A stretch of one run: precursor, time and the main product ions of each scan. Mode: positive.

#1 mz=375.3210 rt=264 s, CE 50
69.891 75
72.978 78
85.030 92
225.811 100

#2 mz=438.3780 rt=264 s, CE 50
89.060 81
94.080 90
105.074 100
406.857 83

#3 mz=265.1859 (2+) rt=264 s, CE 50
71.539 36
99.380 34
102.091 100
110.754 32
123.116 47
203.505 32
282.939 38
308.434 39
356.899 36

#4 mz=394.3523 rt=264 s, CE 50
135.116 37
245.853 40
323.257 42
394.347 100

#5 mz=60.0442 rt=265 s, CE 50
43.018 38
60.044 100

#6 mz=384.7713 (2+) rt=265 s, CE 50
81.070 13
84.081 20
102.091 100
123.117 18
202.107 10
384.772 8
544.795 5
585.375 17

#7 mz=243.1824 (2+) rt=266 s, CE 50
57.070 8
62.060 13
81.070 17
84.081 13
85.065 5
102.091 100
123.117 31
145.050 5
193.138 13
202.106 9
243.183 18
302.196 24
345.239 5

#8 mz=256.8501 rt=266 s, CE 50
50.944 40
88.741 42
102.091 100
131.765 43
148.980 56

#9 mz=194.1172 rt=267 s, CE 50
58.065 38
123.108 26
135.044 100
194.118 81

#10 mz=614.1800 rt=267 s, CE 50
472.320 9
481.133 18
495.147 50
496.155 81
534.329 10
555.169 72
614.179 100

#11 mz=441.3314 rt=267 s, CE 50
58.065 65
85.758 45
95.284 42
102.091 100
118.797 41
441.337 52

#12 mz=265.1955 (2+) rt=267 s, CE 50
69.137 44
73.791 43
102.091 100
246.886 52
318.916 48
458.045 54

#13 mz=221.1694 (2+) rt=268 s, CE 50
50.668 28
58.065 100
59.751 30
81.069 40
102.092 46
123.117 54
142.578 29
171.125 31
183.409 33
262.279 28
317.667 28
382.127 30

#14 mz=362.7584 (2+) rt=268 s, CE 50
81.069 15
84.081 32
91.558 14
95.141 15
102.091 100
107.932 14
123.117 24
202.107 21
300.027 13
337.184 14

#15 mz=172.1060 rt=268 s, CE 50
55.277 8
67.054 22
71.223 7
76.553 7
88.786 7
109.101 19
110.216 8
116.199 7
126.101 100
166.309 7

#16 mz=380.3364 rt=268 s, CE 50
89.060 100
104.884 93
111.098 92
143.005 97

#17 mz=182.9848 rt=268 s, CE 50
62.672 68
64.733 83
113.964 100

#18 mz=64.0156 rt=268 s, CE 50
40.242 94
40.992 100
42.891 97
45.591 88
51.225 97
52.895 96

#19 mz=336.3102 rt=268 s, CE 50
64.599 86
66.119 100
109.018 82
109.384 85
140.205 94
267.561 99

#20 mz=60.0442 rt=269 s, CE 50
42.034 2
43.018 37
60.044 100

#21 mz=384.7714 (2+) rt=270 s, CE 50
81.070 13
84.081 15
102.091 100
111.959 4
123.117 15
128.108 5
133.273 5
145.049 6
202.106 9
273.933 4
384.771 5
585.375 13

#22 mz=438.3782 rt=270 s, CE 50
70.939 83
89.060 100

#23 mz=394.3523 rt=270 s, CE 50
115.381 60
323.250 58
394.348 100

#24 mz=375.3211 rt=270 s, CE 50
70.289 90
73.574 100
88.347 80
92.425 82
94.356 85
107.875 75
182.185 75
196.284 82
202.911 77

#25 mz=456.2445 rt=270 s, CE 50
63.860 23
74.409 22
76.512 21
79.763 22
93.029 24
110.072 100
243.557 21
244.005 22
389.533 23

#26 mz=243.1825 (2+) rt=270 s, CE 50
57.070 8
62.060 20
67.054 8
81.070 20
84.081 13
85.065 10
102.091 100
123.117 32
145.050 7
164.610 5
193.138 20
202.107 16
243.182 12
302.197 18
345.238 12

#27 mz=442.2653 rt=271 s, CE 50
50.165 44
62.418 43
70.065 100
81.403 52
92.841 47
93.141 42
134.337 48
147.464 50
363.158 47
419.598 50

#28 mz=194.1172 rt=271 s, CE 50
58.065 27
102.931 23
107.049 37
135.043 100
194.118 71

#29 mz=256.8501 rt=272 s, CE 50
81.070 39
85.860 38
95.280 47
102.091 100
164.269 43

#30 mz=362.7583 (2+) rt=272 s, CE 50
81.070 47
84.080 26
85.080 17
102.091 100
108.149 16
123.117 36
125.921 15
202.107 45
341.246 20
508.173 17
541.350 30

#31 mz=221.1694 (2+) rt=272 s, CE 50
51.352 35
58.065 100
59.440 42
68.212 35
81.070 47
85.856 37
102.091 43
108.153 34
123.117 55
171.126 43
172.865 37
183.456 36
187.975 33
251.249 37

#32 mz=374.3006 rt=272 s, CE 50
205.806 100
266.749 100

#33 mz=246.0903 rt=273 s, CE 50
60.081 98
82.029 69
89.948 45
103.853 50
169.007 63
187.018 100
246.092 90

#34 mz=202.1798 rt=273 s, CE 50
56.326 29
63.221 28
71.976 31
74.228 28
97.631 35
102.091 100
157.703 31
202.181 63

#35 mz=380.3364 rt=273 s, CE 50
51.659 97
80.180 93
107.326 78
156.114 100

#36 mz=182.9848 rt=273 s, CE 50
43.162 66
88.136 78
94.815 83
113.964 100

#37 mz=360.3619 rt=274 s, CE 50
53.028 32
91.054 95
240.843 33
360.365 100

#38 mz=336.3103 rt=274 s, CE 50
51.623 95
57.070 82
57.231 85
94.141 100
103.682 80
113.561 73
146.818 89
186.904 71

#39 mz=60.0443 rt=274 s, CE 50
42.034 2
43.018 36
60.044 100

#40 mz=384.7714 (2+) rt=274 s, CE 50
81.070 16
84.081 18
102.091 100
123.117 18
128.107 4
145.050 9
202.108 14
284.186 4
384.772 8
585.375 20

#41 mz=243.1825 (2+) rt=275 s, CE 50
55.055 4
57.070 14
62.060 18
67.054 5
81.070 21
84.081 7
85.065 9
95.086 4
102.091 100
123.117 29
145.050 11
173.122 4
193.138 35
202.107 23
243.181 13
302.195 17
345.239 11

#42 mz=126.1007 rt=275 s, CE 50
79.000 10
108.044 10
109.074 36
126.101 100

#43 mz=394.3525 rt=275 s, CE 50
123.810 86
134.099 98
157.124 85
174.540 83
210.343 100

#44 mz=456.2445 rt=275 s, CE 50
60.596 19
96.068 18
110.071 100
132.362 19
194.736 17

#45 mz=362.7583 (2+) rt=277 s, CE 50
81.070 34
84.081 23
102.091 100
118.130 14
123.117 25
140.143 18
202.107 18

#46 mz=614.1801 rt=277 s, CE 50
405.281 9
481.128 15
495.144 52
496.156 79
555.167 76
614.180 100

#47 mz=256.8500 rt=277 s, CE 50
53.677 31
81.070 42
102.091 100

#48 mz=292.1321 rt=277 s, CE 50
60.081 100
134.837 38
143.183 41
157.044 45

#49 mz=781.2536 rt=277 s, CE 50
122.044 7
191.193 7
483.130 9
497.138 40
498.149 68
557.163 74
616.175 100

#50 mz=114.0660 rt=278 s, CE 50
44.049 100
114.066 94

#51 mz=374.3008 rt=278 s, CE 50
67.379 90
69.779 91
84.011 94
94.708 93
94.736 87
97.729 87
131.793 100
206.545 97
209.761 83
222.241 81
274.556 93

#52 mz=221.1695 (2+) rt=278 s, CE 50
55.011 49
58.019 47
58.065 92
68.106 59
73.867 56
102.091 100
179.357 61

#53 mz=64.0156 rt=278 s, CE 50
41.251 99
42.184 85
43.681 100
45.532 80
50.681 99

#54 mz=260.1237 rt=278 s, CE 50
101.848 83
106.936 81
228.099 100

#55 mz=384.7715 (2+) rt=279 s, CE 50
81.070 12
84.080 16
102.091 100
123.117 14
128.107 6
202.107 7
384.772 10
585.374 20
586.378 5

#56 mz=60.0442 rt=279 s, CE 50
42.034 2
43.018 37
60.044 100

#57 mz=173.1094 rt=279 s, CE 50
46.501 21
51.205 24
57.682 24
65.243 25
94.678 22
115.782 25
126.101 46
127.105 100
154.486 25

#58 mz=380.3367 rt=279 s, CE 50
65.937 76
87.084 75
89.060 100
237.868 87

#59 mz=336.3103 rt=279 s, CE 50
59.978 94
68.118 94
80.426 88
133.860 100
162.452 93

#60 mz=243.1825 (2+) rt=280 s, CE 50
57.070 18
58.065 6
62.060 15
66.302 4
67.054 7
81.070 28
84.081 10
85.065 16
102.091 100
123.117 23
128.107 8
145.050 14
164.610 9
193.138 28
202.108 23
243.182 13
302.197 12
345.239 7

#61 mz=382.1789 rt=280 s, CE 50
74.351 22
77.916 26
88.168 24
117.689 24
148.765 23
185.098 100
199.336 22

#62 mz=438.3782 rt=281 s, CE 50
54.382 50
58.568 45
61.488 44
62.700 52
71.802 51
83.626 47
86.233 47
89.060 100
102.530 58
134.606 43
149.714 48
205.078 48
259.868 49

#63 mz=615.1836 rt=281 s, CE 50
104.006 15
206.817 13
496.153 44
497.158 77
556.173 70
557.167 15
615.187 100

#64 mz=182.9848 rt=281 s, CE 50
45.150 79
66.574 77
74.852 78
113.964 100
147.308 84
152.621 79

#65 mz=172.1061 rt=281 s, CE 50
109.074 10
126.101 100

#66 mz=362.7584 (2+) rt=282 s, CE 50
81.070 41
81.147 24
84.081 37
94.740 25
102.091 100
119.829 24
123.117 43
140.144 26
145.049 26
202.107 31
318.909 25

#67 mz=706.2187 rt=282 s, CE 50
79.973 61
135.947 54
225.770 65
338.743 55
497.144 70
557.167 69
559.087 61
564.840 73
616.166 100

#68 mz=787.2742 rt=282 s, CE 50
229.855 13
437.503 13
483.132 18
497.144 40
498.151 70
502.442 12
557.162 87
616.176 100

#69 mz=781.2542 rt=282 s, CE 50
468.104 6
482.120 5
483.128 12
497.143 29
498.149 49
557.163 65
616.175 100

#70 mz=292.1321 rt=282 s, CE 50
60.081 100
135.083 20
157.044 43
201.034 42
219.233 24

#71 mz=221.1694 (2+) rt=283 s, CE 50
58.065 100
97.967 54
129.828 51
157.905 56
177.143 57
208.625 54
300.251 56
410.179 65

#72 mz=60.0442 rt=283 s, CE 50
43.018 35
60.044 100

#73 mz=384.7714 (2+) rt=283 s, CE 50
81.070 15
84.081 16
102.091 100
123.117 13
128.927 6
189.802 4
202.107 10
384.775 8
585.376 12

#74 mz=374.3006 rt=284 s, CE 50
93.941 96
94.039 84
95.060 83
117.884 98
123.897 94
153.196 100

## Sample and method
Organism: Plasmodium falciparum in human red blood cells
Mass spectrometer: Thermo Orbitrap Exploris 240
This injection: time: 8 h; material: red blood cells; health: infected; strain: PfD7-GFP; treatment: vehicle (DMSO); chromatography: HILIC; Atlantis Premier BEH Z-HILIC (100 x 2.1mm, 1.7um)
Title: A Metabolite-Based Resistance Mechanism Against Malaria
